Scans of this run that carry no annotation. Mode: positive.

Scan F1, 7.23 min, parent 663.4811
[
177.0312 <39>
198.0293 <10>
251.1098 <20>
307.1397 <13>
351.2011 <10>
383.1339 <8>
407.2716 <18>
439.1964 <16>
491.3677 <17>
495.2644 <31>
507.3625 <100>
508.3674 <32>
551.3236 <20>
552.3338 <9>
563.3900 <64>
564.3914 <24>
608.3855 <8>
660.4916 <11>
660.5670 <9>
661.4551 <33>
661.4880 <32>
663.4764 <28>
]

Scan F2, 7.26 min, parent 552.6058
[
111.0489 <1>
123.0856 <1>
268.2870 <2>
269.2883 <1>
282.3039 <2>
283.2467 <1>
284.9955 <1>
296.3173 <52>
297.3221 <13>
298.3268 <2>
300.3140 <7>
301.3193 <2>
324.3490 <1>
441.2068 <3>
497.2746 <17>
498.2730 <5>
499.2818 <2>
534.5955 <8>
535.6019 <4>
550.4460 <2>
550.6288 <21>
552.6066 <100>
]

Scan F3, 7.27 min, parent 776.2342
[
167.0311 <11>
223.0451 <24>
225.0244 <14>
281.0380 <11>
284.9965 <28>
285.9948 <7>
297.0676 <9>
299.0492 <48>
300.0495 <16>
341.0059 <10>
355.0604 <100>
356.0602 <31>
357.0567 <17>
359.0187 <40>
360.0203 <9>
361.0167 <7>
371.0907 <29>
372.0936 <10>
373.0899 <8>
429.0812 <20>
430.0855 <8>
445.1141 <9>
]

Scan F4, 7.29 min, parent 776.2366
[
167.0306 <11>
223.0439 <37>
225.0247 <14>
281.0369 <18>
284.9964 <27>
297.0695 <14>
299.0484 <61>
300.0482 <14>
301.0459 <10>
341.0110 <9>
355.0598 <100>
356.0614 <49>
357.0589 <25>
359.0178 <48>
360.0182 <15>
361.0180 <9>
371.0917 <46>
372.0938 <20>
429.0821 <27>
430.0836 <16>
445.1126 <11>
773.5831 <8>
]

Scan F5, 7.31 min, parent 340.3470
[
71.0467 <3>
88.0416 <8>
93.0338 <2>
95.0506 <2>
97.0678 <6>
102.0585 <3>
114.0603 <2>
128.0748 <3>
135.0885 <3>
163.1245 <2>
256.2459 <13>
338.2727 <4>
338.3308 <3>
340.3462 <100>
]

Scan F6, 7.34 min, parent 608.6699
[
153.1004 <2>
195.0773 <2>
197.0552 <3>
249.1292 <3>
296.3194 <18>
297.3220 <6>
300.3111 <3>
310.2973 <2>
349.2237 <6>
350.2284 <2>
352.3485 <2>
352.3850 <20>
353.3878 <7>
411.3537 <2>
590.6603 <7>
591.6649 <4>
605.4226 <2>
605.4748 <6>
605.5815 <2>
606.4132 <3>
606.4719 <5>
608.6713 <100>
]

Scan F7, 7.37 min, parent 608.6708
[
148.0879 <2>
179.0450 <2>
195.0818 <2>
197.0561 <2>
261.2035 <2>
296.3170 <18>
297.3218 <6>
300.3210 <3>
311.2814 <2>
324.3594 <3>
349.2263 <4>
350.2256 <2>
352.3811 <19>
353.3871 <5>
434.3082 <2>
590.6616 <6>
591.6625 <5>
605.4677 <8>
606.4280 <2>
606.4784 <9>
606.6533 <2>
608.6703 <100>
]

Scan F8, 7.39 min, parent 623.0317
[
269.9206 <5>
289.9294 <7>
290.9134 <4>
311.9353 <4>
331.9427 <13>
351.9491 <10>
352.9330 <4>
353.9436 <5>
373.9557 <5>
391.9680 <4>
393.9628 <21>
413.9698 <13>
415.9636 <13>
455.9825 <18>
457.9771 <6>
475.9890 <21>
477.9858 <40>
478.9839 <5>
540.0035 <99>
541.0039 <11>
558.0150 <30>
623.0314 <100>
]

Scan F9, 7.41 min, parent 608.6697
[
149.1045 <2>
155.0423 <2>
195.0811 <3>
278.2306 <4>
282.3035 <2>
290.2338 <3>
296.3168 <18>
297.3253 <6>
317.2005 <2>
338.3731 <2>
349.2318 <2>
352.3817 <21>
353.3896 <3>
356.3766 <2>
433.3004 <4>
590.6605 <6>
591.6616 <2>
605.4164 <4>
605.4735 <5>
606.4705 <6>
606.6660 <2>
608.6707 <100>
]

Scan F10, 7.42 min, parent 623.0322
[
125.9616 <4>
269.9225 <5>
287.9339 <4>
289.9301 <9>
290.9141 <4>
331.9417 <12>
351.9500 <9>
353.9453 <6>
373.9557 <5>
393.9628 <24>
395.9613 <5>
413.9698 <15>
415.9657 <15>
455.9828 <20>
457.9780 <6>
475.9892 <23>
477.9849 <39>
478.9850 <4>
540.0042 <100>
541.0049 <10>
558.0144 <32>
623.0320 <99>
]

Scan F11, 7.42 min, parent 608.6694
[
109.0699 <3>
195.0784 <3>
209.0957 <3>
278.2323 <3>
290.2365 <5>
296.3185 <23>
297.3257 <5>
300.2750 <3>
300.3114 <3>
349.2226 <3>
352.3842 <23>
353.3877 <6>
411.3498 <3>
588.4684 <3>
590.6558 <8>
591.6655 <4>
605.4260 <4>
605.4705 <4>
606.4190 <3>
606.4786 <6>
606.6574 <3>
608.6684 <100>
]

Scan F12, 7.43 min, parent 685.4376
[
123.0117 <4>
127.0809 <3>
178.0685 <3>
209.0951 <3>
277.2065 <3>
300.2714 <3>
349.1862 <3>
521.3763 <3>
682.5047 <6>
682.6050 <3>
683.4470 <6>
683.5942 <3>
683.6364 <4>
685.4399 <100>
]

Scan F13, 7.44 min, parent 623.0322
[
125.9630 <4>
269.9220 <4>
289.9315 <6>
290.9139 <5>
329.9478 <4>
331.9435 <9>
333.9391 <4>
351.9501 <8>
352.9346 <4>
353.9456 <4>
393.9624 <21>
395.9618 <4>
413.9707 <14>
415.9666 <13>
455.9828 <20>
457.9777 <6>
475.9886 <19>
477.9851 <37>
540.0040 <89>
541.0064 <10>
558.0145 <29>
623.0322 <100>
]

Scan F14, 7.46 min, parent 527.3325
[
95.0503 <6>
175.1244 <4>
191.0823 <48>
192.0858 <6>
283.2484 <14>
359.2109 <5>
360.2164 <3>
524.5742 <6>
524.5967 <7>
525.2942 <5>
525.3676 <4>
525.4106 <5>
525.4521 <5>
525.5765 <3>
527.3295 <100>
]

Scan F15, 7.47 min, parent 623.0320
[
269.9218 <4>
287.9329 <5>
289.9305 <7>
331.9427 <10>
333.9394 <4>
351.9502 <8>
353.9456 <4>
373.9556 <4>
393.9643 <20>
395.9581 <5>
413.9703 <13>
415.9663 <11>
455.9819 <19>
457.9785 <5>
475.9895 <21>
477.9851 <36>
478.9840 <4>
540.0034 <88>
541.0038 <10>
558.0151 <29>
559.0178 <4>
623.0318 <100>
]

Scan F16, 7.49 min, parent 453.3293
[
121.0744 <5>
163.1232 <7>
187.0143 <100>
188.0173 <8>
205.0223 <6>
209.0605 <6>
336.2718 <6>
408.4556 <6>
450.3123 <6>
451.2552 <6>
451.2963 <6>
451.3948 <7>
453.3287 <15>
]

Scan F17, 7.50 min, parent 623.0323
[
269.9238 <4>
289.9302 <6>
290.9134 <4>
291.9250 <5>
329.9481 <4>
331.9427 <13>
351.9489 <7>
353.9463 <5>
373.9568 <5>
393.9628 <23>
395.9602 <5>
413.9692 <16>
415.9647 <12>
455.9831 <17>
457.9796 <6>
475.9890 <19>
477.9851 <37>
540.0038 <95>
541.0078 <10>
558.0142 <31>
559.0203 <4>
623.0315 <100>
]

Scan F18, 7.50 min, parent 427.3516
[
107.0533 <18>
109.0688 <21>
111.0838 <12>
121.0352 <15>
121.0716 <16>
123.0511 <12>
123.0866 <11>
131.0578 <11>
133.0712 <18>
135.0554 <11>
135.0882 <13>
137.0680 <14>
149.0690 <16>
149.1069 <10>
159.0928 <12>
175.1256 <11>
177.1031 <11>
187.1247 <14>
317.2700 <15>
371.3239 <11>
425.3720 <26>
427.3491 <100>
]

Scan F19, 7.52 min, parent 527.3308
[
81.0318 <5>
145.0733 <5>
191.0831 <57>
192.0881 <5>
211.0697 <6>
283.2502 <13>
524.4515 <10>
524.5150 <8>
525.2816 <6>
525.3179 <6>
525.4515 <8>
527.3326 <100>
]

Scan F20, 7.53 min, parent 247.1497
[
83.0229 <6>
107.0279 <10>
124.0573 <100>
125.0588 <7>
148.0594 <33>
165.0886 <8>
189.0903 <4>
]

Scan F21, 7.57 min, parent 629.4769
[
191.0834 <3>
195.0784 <4>
223.0460 <3>
225.0274 <3>
284.9963 <5>
299.0543 <2>
311.1347 <3>
317.1965 <12>
335.2068 <3>
341.2038 <5>
355.0619 <9>
356.0536 <3>
357.0584 <4>
373.2285 <4>
411.3575 <3>
571.5070 <3>
626.5292 <3>
626.5833 <3>
627.3623 <3>
627.4930 <8>
627.5381 <8>
629.4761 <100>
]

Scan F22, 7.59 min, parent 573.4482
[
105.0369 <4>
107.0538 <5>
121.0345 <5>
199.1270 <4>
264.2579 <4>
317.1965 <42>
318.2015 <10>
411.3607 <12>
446.3930 <5>
554.4986 <5>
570.4381 <4>
570.4796 <4>
570.5862 <5>
571.2423 <5>
571.4315 <8>
571.4763 <11>
573.4481 <100>
]

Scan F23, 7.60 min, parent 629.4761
[
73.0094 <3>
143.0443 <3>
193.0620 <3>
199.1267 <3>
223.0422 <5>
224.0459 <3>
237.0937 <3>
241.1780 <4>
284.9953 <5>
288.1773 <4>
299.0456 <3>
301.1945 <3>
313.2627 <7>
317.1937 <15>
319.2159 <8>
355.0614 <9>
373.2299 <5>
626.5176 <5>
627.4599 <8>
627.4966 <9>
629.4750 <100>
]

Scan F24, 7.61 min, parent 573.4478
[
95.0514 <4>
121.0338 <5>
163.0483 <6>
191.1557 <4>
275.1107 <4>
317.1972 <58>
318.2011 <19>
319.2168 <4>
394.3438 <4>
411.3642 <4>
446.3986 <4>
555.5203 <4>
570.5408 <7>
570.5783 <7>
571.4117 <7>
571.4602 <10>
573.4463 <100>
]

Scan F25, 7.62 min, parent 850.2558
[
167.0305 <9>
223.0448 <20>
225.0282 <6>
281.0360 <5>
284.9970 <16>
297.0688 <11>
299.0482 <31>
300.0493 <9>
341.0070 <15>
355.0603 <100>
356.0609 <32>
357.0572 <22>
358.0592 <7>
359.0183 <32>
360.0185 <6>
371.0928 <37>
372.0934 <13>
373.0831 <7>
429.0812 <22>
430.0815 <8>
431.0798 <6>
445.1145 <11>
]

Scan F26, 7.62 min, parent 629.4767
[
123.0892 <4>
152.0798 <5>
163.0468 <4>
223.0461 <7>
225.0254 <4>
237.0906 <4>
267.1049 <4>
299.0418 <5>
313.2697 <4>
317.1961 <19>
319.2163 <7>
338.3304 <6>
341.2003 <6>
355.0605 <11>
357.0601 <4>
359.0163 <4>
373.2236 <8>
626.4617 <4>
626.5278 <6>
627.4605 <9>
627.5038 <17>
629.4757 <100>
]

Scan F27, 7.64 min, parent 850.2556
[
73.0085 <6>
223.0454 <16>
225.0246 <9>
239.0772 <7>
281.0366 <7>
284.9952 <19>
297.0702 <10>
299.0488 <32>
300.0490 <9>
341.0072 <9>
355.0603 <100>
356.0617 <30>
357.0580 <18>
359.0193 <36>
360.0186 <10>
361.0152 <8>
371.0914 <43>
372.0928 <15>
373.0838 <10>
429.0826 <23>
430.0829 <8>
445.1148 <7>
]

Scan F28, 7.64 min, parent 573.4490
[
83.0513 <5>
95.0505 <5>
195.0809 <5>
299.1780 <4>
317.1977 <65>
318.2016 <18>
411.3521 <5>
412.3552 <6>
446.4016 <6>
473.3555 <4>
570.4289 <4>
571.4301 <7>
571.4870 <13>
573.4470 <100>
]

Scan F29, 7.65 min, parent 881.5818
[
191.0840 <17>
207.0844 <3>
209.0944 <3>
377.2203 <8>
378.2317 <3>
527.3340 <4>
541.1239 <3>
545.3448 <13>
546.3496 <5>
695.4460 <4>
696.4426 <3>
713.4625 <24>
714.4739 <7>
715.4755 <2>
878.6231 <2>
879.6437 <2>
881.5792 <100>
]

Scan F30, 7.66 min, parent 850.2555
[
149.0182 <8>
223.0450 <28>
224.0473 <6>
225.0256 <9>
266.9815 <7>
281.0374 <9>
284.9962 <19>
297.0696 <9>
299.0494 <38>
300.0519 <8>
341.0064 <8>
355.0600 <100>
356.0616 <36>
357.0573 <22>
359.0188 <36>
360.0187 <7>
371.0917 <41>
372.0921 <14>
373.0815 <7>
429.0828 <25>
430.0806 <12>
445.1152 <15>
]

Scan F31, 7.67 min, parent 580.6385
[
111.0498 <2>
268.2841 <8>
269.2889 <2>
296.3178 <19>
297.3221 <4>
299.2650 <2>
311.2789 <2>
324.3498 <17>
325.3512 <6>
328.3475 <2>
352.3857 <9>
353.3851 <3>
411.3563 <3>
562.6245 <9>
563.6256 <5>
577.3915 <1>
577.4611 <3>
578.4513 <4>
578.5928 <2>
578.6589 <31>
580.6371 <100>
]

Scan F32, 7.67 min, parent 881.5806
[
169.0977 <2>
191.0820 <13>
192.0864 <2>
207.0780 <2>
209.0927 <3>
359.2068 <2>
377.2189 <6>
378.2498 <2>
527.3306 <4>
545.3425 <9>
546.3486 <4>
547.3534 <2>
695.4622 <3>
711.4398 <2>
713.4589 <17>
714.4659 <9>
715.4711 <2>
879.5535 <3>
879.6410 <2>
881.5783 <100>
]

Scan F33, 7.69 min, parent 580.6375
[
195.0823 <2>
235.1496 <1>
268.2850 <4>
282.2674 <1>
296.3159 <16>
297.3214 <4>
324.3515 <17>
325.3519 <5>
329.3531 <1>
352.3859 <8>
411.3525 <2>
558.0089 <2>
562.6286 <9>
563.6232 <2>
564.6297 <2>
577.3121 <1>
577.4255 <1>
577.4868 <3>
578.4753 <3>
578.5355 <3>
578.6600 <27>
580.6378 <100>
]

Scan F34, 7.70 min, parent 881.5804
[
191.0814 <9>
192.0858 <2>
209.0949 <3>
359.2085 <3>
377.2229 <10>
378.2311 <2>
527.3273 <4>
545.3455 <13>
546.3490 <5>
547.3608 <2>
695.4491 <4>
696.4686 <2>
713.4617 <21>
714.4639 <10>
715.4874 <2>
879.5751 <4>
881.5796 <100>
]

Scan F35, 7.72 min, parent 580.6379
[
95.0519 <2>
109.0685 <2>
159.0950 <2>
195.0748 <2>
268.2881 <8>
269.2893 <2>
272.2758 <2>
296.3190 <14>
297.3227 <7>
324.3506 <17>
325.3580 <6>
328.3412 <2>
352.3850 <9>
353.3813 <2>
411.3556 <3>
562.6271 <5>
563.6304 <4>
577.4451 <3>
578.4227 <3>
578.5291 <3>
578.6591 <27>
580.6401 <100>
]

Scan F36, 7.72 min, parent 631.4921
[
193.0990 <3>
223.0453 <2>
239.0782 <2>
300.0482 <2>
313.2621 <4>
319.2146 <6>
320.2095 <2>
321.2282 <2>
347.2090 <3>
349.2255 <2>
355.0595 <4>
355.3677 <2>
357.0561 <2>
375.2432 <2>
600.4036 <3>
628.4421 <2>
628.4974 <2>
628.5604 <2>
629.3744 <36>
629.4696 <6>
629.5355 <7>
631.4906 <100>
]

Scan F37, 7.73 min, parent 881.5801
[
191.0829 <8>
207.0795 <3>
359.2082 <5>
377.2253 <6>
378.2301 <3>
527.3361 <6>
528.3464 <2>
543.3293 <2>
545.3461 <13>
546.3476 <5>
695.4481 <2>
713.4622 <20>
714.4631 <9>
879.5463 <3>
879.5984 <3>
881.5803 <100>
]

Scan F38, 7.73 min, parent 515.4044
[
95.0542 <2>
109.0700 <2>
111.0868 <3>
123.0112 <2>
187.1249 <2>
228.2098 <2>
247.1182 <2>
256.2483 <13>
257.2478 <5>
274.2579 <3>
283.2497 <12>
284.2493 <2>
284.2799 <4>
483.3764 <56>
484.3812 <25>
485.3811 <3>
512.4054 <2>
512.4943 <11>
513.3105 <2>
513.4074 <6>
513.5009 <5>
515.4042 <100>
]

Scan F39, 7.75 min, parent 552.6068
[
122.0655 <2>
208.1867 <1>
223.0449 <1>
252.2534 <1>
264.2527 <6>
282.2654 <2>
282.2992 <2>
296.3181 <62>
297.3212 <13>
298.3277 <2>
300.3103 <4>
301.3183 <2>
355.0584 <2>
483.3757 <3>
515.4046 <4>
534.5945 <9>
535.6003 <4>
538.5248 <1>
549.4523 <1>
550.4835 <1>
550.6273 <28>
552.6065 <100>
]

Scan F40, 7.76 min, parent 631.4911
[
193.0602 <1>
193.1001 <3>
195.1172 <1>
299.0496 <1>
313.2632 <3>
319.2127 <12>
320.2178 <3>
321.2269 <1>
338.3336 <1>
355.0607 <2>
355.3603 <1>
356.0645 <1>
375.2454 <4>
376.2439 <1>
377.2571 <2>
457.3522 <1>
614.5031 <1>
628.5321 <1>
629.3728 <42>
629.4731 <3>
629.5313 <3>
631.4905 <100>
]

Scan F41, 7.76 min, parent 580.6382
[
95.0522 <2>
107.0173 <2>
165.0722 <2>
268.2849 <8>
269.2861 <2>
296.3181 <11>
297.3210 <7>
300.3212 <2>
324.3525 <16>
325.3552 <4>
352.3830 <5>
353.3876 <3>
411.3527 <2>
562.6290 <9>
563.6367 <4>
577.3204 <2>
577.4332 <3>
577.4968 <2>
578.4493 <2>
578.5261 <2>
578.6590 <26>
580.6374 <100>
]

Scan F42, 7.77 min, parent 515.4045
[
95.0514 <2>
137.0266 <1>
179.0461 <1>
210.2021 <1>
228.2119 <3>
256.2461 <5>
257.2518 <2>
283.2484 <6>
284.2501 <2>
311.2779 <1>
457.3641 <1>
483.3780 <64>
484.3792 <19>
485.3842 <4>
486.3885 <1>
494.4862 <2>
495.4951 <1>
512.5032 <5>
513.3372 <1>
513.4205 <3>
513.4990 <3>
515.4041 <100>
]

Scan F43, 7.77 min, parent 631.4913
[
161.0678 <1>
193.1005 <1>
195.1149 <1>
225.0267 <1>
284.9935 <1>
299.0503 <1>
313.2635 <3>
319.2121 <12>
320.2148 <2>
321.2268 <3>
352.2427 <1>
355.0571 <1>
367.3329 <1>
375.2402 <4>
376.2460 <1>
457.3622 <1>
628.5320 <1>
628.5669 <2>
629.2280 <1>
629.3731 <38>
629.4918 <3>
631.4912 <100>
]

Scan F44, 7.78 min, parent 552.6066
[
121.0730 <1>
122.0665 <1>
195.0795 <1>
225.0263 <1>
264.2531 <2>
268.2810 <2>
282.3060 <2>
283.2485 <2>
293.1208 <1>
296.3183 <54>
297.3206 <11>
298.3277 <3>
300.3126 <6>
312.3097 <1>
483.3784 <1>
515.4003 <2>
534.5967 <8>
535.6053 <4>
550.3688 <1>
550.4529 <1>
550.6287 <25>
552.6060 <100>
]

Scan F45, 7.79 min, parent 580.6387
[
268.2863 <8>
269.2890 <3>
296.3191 <18>
297.3227 <4>
300.3102 <2>
324.3516 <18>
325.3528 <4>
328.3427 <3>
352.3857 <7>
353.3838 <2>
515.4044 <2>
535.2630 <2>
562.4616 <2>
562.6301 <10>
563.6276 <4>
577.4351 <2>
577.4821 <2>
577.5565 <2>
578.4476 <3>
578.4973 <2>
578.6577 <27>
580.6367 <100>
]

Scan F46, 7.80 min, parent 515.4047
[
123.0104 <1>
256.2467 <7>
257.2518 <2>
274.2551 <1>
283.2492 <6>
284.2527 <1>
284.2798 <1>
457.3621 <1>
483.3761 <78>
484.3799 <22>
485.3834 <5>
486.3871 <1>
494.4926 <1>
501.3865 <2>
512.4072 <2>
512.5007 <4>
513.4167 <2>
513.4965 <2>
515.4041 <100>
]

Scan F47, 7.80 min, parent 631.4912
[
151.0833 <1>
221.0928 <1>
237.0905 <1>
299.0505 <2>
313.2607 <3>
319.2122 <11>
320.2134 <4>
321.2273 <1>
345.1950 <1>
349.2188 <1>
355.0545 <1>
356.0587 <1>
375.2413 <7>
376.2406 <2>
377.2561 <2>
411.3520 <1>
474.3015 <2>
530.3759 <2>
628.5266 <1>
629.3722 <26>
629.5049 <3>
631.4913 <100>
]

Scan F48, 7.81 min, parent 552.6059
[
193.0609 <1>
208.1848 <1>
240.2551 <1>
264.2510 <3>
267.1003 <1>
268.2815 <1>
282.2625 <2>
282.2993 <4>
296.3177 <50>
297.3214 <12>
298.3241 <1>
300.3138 <5>
355.0596 <2>
483.3850 <2>
515.4022 <4>
534.5934 <10>
535.5941 <3>
549.4377 <2>
550.4622 <1>
550.5212 <2>
550.6257 <24>
552.6060 <100>
]

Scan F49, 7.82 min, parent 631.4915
[
225.0321 <1>
299.0464 <1>
313.2644 <3>
319.2123 <17>
320.2168 <4>
321.2271 <2>
345.1990 <1>
352.2330 <1>
355.0630 <1>
375.2420 <7>
376.2462 <2>
457.3596 <1>
474.3080 <3>
475.3182 <1>
530.3737 <2>
531.3671 <1>
586.4409 <2>
628.5051 <1>
629.3737 <25>
629.4747 <3>
629.5217 <3>
631.4902 <100>
]

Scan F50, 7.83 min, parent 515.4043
[
83.0504 <2>
95.0499 <3>
228.2122 <2>
256.2470 <14>
257.2525 <4>
283.2495 <11>
284.2606 <2>
457.3531 <2>
458.3625 <1>
473.3739 <2>
483.3766 <61>
484.3822 <20>
485.3777 <5>
494.4881 <3>
501.3856 <2>
512.4090 <2>
512.4443 <2>
512.5022 <6>
513.3409 <2>
513.4219 <5>
513.5017 <4>
515.4047 <100>
]

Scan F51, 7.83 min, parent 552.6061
[
105.0369 <1>
235.1147 <1>
264.2547 <4>
268.2856 <2>
270.2293 <1>
282.2665 <1>
282.3016 <4>
283.2503 <1>
296.3186 <56>
297.3228 <9>
298.3243 <1>
300.3136 <8>
311.2787 <2>
324.3534 <1>
483.3725 <1>
515.4034 <3>
534.5975 <7>
535.5959 <3>
550.3649 <2>
550.4855 <1>
550.6259 <26>
552.6060 <100>
]

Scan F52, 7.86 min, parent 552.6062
[
209.0577 <1>
237.0958 <1>
251.1085 <1>
268.2854 <2>
282.2990 <2>
296.3180 <54>
297.2286 <1>
297.3212 <13>
298.3269 <3>
300.3114 <8>
301.3150 <1>
311.2857 <1>
324.3469 <2>
355.0578 <1>
515.4018 <3>
534.5934 <10>
535.6006 <2>
536.5992 <1>
549.3484 <1>
550.4115 <1>
550.6250 <30>
552.6060 <100>
]

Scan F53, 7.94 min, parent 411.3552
[
81.0343 <11>
83.0479 <6>
85.0639 <11>
97.0319 <17>
109.0328 <19>
109.0703 <17>
119.0556 <8>
123.0537 <7>
123.0871 <13>
135.0876 <9>
137.1047 <10>
147.0910 <8>
149.1048 <15>
157.0778 <9>
161.0712 <18>
163.0866 <14>
163.1249 <9>
175.0884 <17>
177.1397 <8>
275.2589 <9>
409.2134 <14>
411.3544 <100>
]

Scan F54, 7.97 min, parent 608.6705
[
197.0552 <1>
250.2392 <2>
296.3200 <21>
297.3193 <3>
300.3123 <2>
301.3174 <1>
324.3503 <2>
334.2334 <2>
352.3850 <14>
353.3893 <3>
354.3952 <2>
356.3863 <1>
377.2646 <1>
411.3555 <1>
590.6579 <9>
591.6661 <2>
605.4286 <1>
605.5125 <1>
606.4201 <2>
606.4990 <2>
606.6450 <2>
608.6696 <100>
]

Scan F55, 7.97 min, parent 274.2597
[
88.0393 <6>
106.0552 <7>
148.0631 <5>
212.2147 <5>
230.2297 <9>
254.2330 <16>
256.2459 <8>
274.2593 <100>
]

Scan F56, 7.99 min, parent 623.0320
[
269.9219 <4>
289.9300 <5>
331.9424 <8>
333.9385 <5>
351.9494 <5>
353.9474 <4>
393.9619 <17>
411.9776 <3>
413.9708 <10>
415.9649 <10>
455.9830 <13>
457.9781 <5>
475.9890 <18>
477.9851 <27>
540.0043 <74>
541.0049 <9>
558.0146 <26>
623.0311 <100>
]

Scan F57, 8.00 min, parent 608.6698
[
121.0337 <1>
127.0470 <2>
237.1018 <2>
250.2370 <2>
282.2978 <2>
296.3177 <20>
297.3218 <4>
300.3137 <2>
324.2350 <1>
338.3675 <1>
352.3853 <18>
353.3857 <5>
356.3773 <2>
590.6585 <5>
591.2617 <1>
591.6644 <3>
605.3276 <1>
605.4391 <3>
606.4886 <2>
606.5410 <2>
606.6550 <3>
608.6701 <100>
]

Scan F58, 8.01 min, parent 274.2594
[
88.0401 <6>
102.0574 <8>
106.0526 <7>
124.0576 <9>
231.2330 <5>
254.2307 <14>
256.2463 <19>
274.2590 <100>
]

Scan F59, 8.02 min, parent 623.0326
[
289.9304 <6>
290.9136 <4>
311.9338 <4>
329.9474 <4>
331.9431 <10>
333.9363 <6>
351.9482 <7>
353.9484 <5>
393.9626 <18>
395.9572 <4>
413.9689 <14>
415.9644 <10>
455.9822 <18>
457.9765 <6>
475.9907 <21>
477.9850 <32>
540.0035 <93>
541.0076 <13>
558.0139 <27>
623.0305 <100>
]

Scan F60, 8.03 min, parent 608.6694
[
111.0857 <1>
250.2439 <1>
282.3023 <1>
296.3189 <17>
297.3248 <6>
298.3246 <1>
300.3109 <2>
352.3861 <16>
353.3878 <4>
354.3240 <2>
356.3831 <2>
437.1877 <1>
590.6572 <6>
591.6619 <3>
605.4071 <2>
605.4668 <1>
606.4207 <2>
606.5095 <3>
606.6494 <3>
608.6696 <100>
]

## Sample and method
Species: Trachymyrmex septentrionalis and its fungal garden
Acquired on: impact HD
Extract: dichloromethane:methanol 2:1
Latitude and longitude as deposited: 34.69 N, 78.62 W
Material: fungus garden
Study: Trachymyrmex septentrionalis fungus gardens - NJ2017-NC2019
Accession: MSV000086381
